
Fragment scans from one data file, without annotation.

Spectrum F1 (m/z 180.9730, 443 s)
112.9858 999

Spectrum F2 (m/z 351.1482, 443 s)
97.9313 151
113.9262 107
114.9341 263
339.1476 14
351.1484 999

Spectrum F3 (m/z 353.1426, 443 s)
99.9259 256
115.9209 161
116.9286 417
353.1428 999

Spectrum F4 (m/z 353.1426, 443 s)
99.9257 182
115.9205 117
116.9284 318
309.1528 13
341.1425 13
353.1429 999

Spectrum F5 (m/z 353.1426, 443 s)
99.9258 159
115.9207 100
116.9286 271
353.1428 999

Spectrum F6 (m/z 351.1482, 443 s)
97.9315 158
113.9264 101
114.9343 272
146.9662 14
339.1481 16
351.1485 999

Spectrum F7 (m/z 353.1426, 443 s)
99.9258 274
115.9208 169
116.9286 447
353.1429 999

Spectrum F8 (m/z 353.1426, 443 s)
99.9260 180
115.9209 118
116.9287 304
353.1429 999

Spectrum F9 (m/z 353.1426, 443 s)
99.9259 175
115.9207 107
116.9286 281
353.1426 999

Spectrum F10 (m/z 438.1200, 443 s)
99.9259 161
115.9209 118
116.9287 263
353.1429 999
438.1203 332

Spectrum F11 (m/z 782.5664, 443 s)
80.9479 259
82.9449 111
90.9767 844
140.0683 163
158.9642 108
172.9565 463
174.9535 122
213.9830 205
226.9515 178
237.2213 726
238.2246 130
255.2319 999
256.2351 163
323.2191 673
324.2225 135
350.1775 992
351.1808 210
352.1779 748
353.1813 142
354.1732 283
780.5511 189
782.5664 281

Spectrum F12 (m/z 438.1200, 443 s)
114.9342 50
115.9208 373
116.9286 999
117.9287 115
248.9606 41
351.1483 51
353.1426 978
354.1448 268

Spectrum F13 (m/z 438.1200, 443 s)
99.9259 160
115.9208 106
116.9287 253
353.1429 999
438.1203 297

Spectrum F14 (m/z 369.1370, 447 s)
99.9257 59
115.9207 329
116.9286 27
369.1376 999

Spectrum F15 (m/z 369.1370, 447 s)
99.9258 36
115.9206 257
116.9284 26
369.1374 999

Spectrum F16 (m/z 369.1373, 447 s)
369.1375 999

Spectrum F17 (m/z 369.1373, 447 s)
99.9260 58
115.9209 330
116.9288 27
369.1378 999

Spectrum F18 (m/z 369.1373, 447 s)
99.9258 58
115.9208 325
116.9286 26
369.1379 999

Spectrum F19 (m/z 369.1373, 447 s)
99.9259 59
115.9209 323
116.9287 29
369.1378 999

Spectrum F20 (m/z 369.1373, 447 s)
99.9258 59
115.9207 338
369.1376 999

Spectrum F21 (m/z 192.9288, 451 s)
99.9259 145
100.9337 75
112.9858 479
113.9263 46
114.9342 50
115.9208 870
116.9285 999
117.9286 117
129.9758 70
134.8947 53
144.9235 176
146.9660 197

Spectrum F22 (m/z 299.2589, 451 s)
99.9257 148
100.9336 76
112.9857 477
113.9263 49
114.9341 52
115.9208 902
116.9285 999
117.9286 119
129.9758 72
132.9235 41
134.8947 53
144.9235 172
146.9660 217
248.9604 61

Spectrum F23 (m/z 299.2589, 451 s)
59.0134 434
299.2591 999

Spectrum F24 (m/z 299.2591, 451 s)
59.0135 388
299.2592 999

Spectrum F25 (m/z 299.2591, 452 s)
59.0134 430
299.2592 999

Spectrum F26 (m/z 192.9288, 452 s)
90.9336 999

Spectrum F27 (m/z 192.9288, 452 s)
90.9335 999

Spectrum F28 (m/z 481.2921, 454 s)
481.2921 999

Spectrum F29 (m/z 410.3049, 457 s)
410.3050 999

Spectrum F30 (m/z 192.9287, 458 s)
90.9334 999
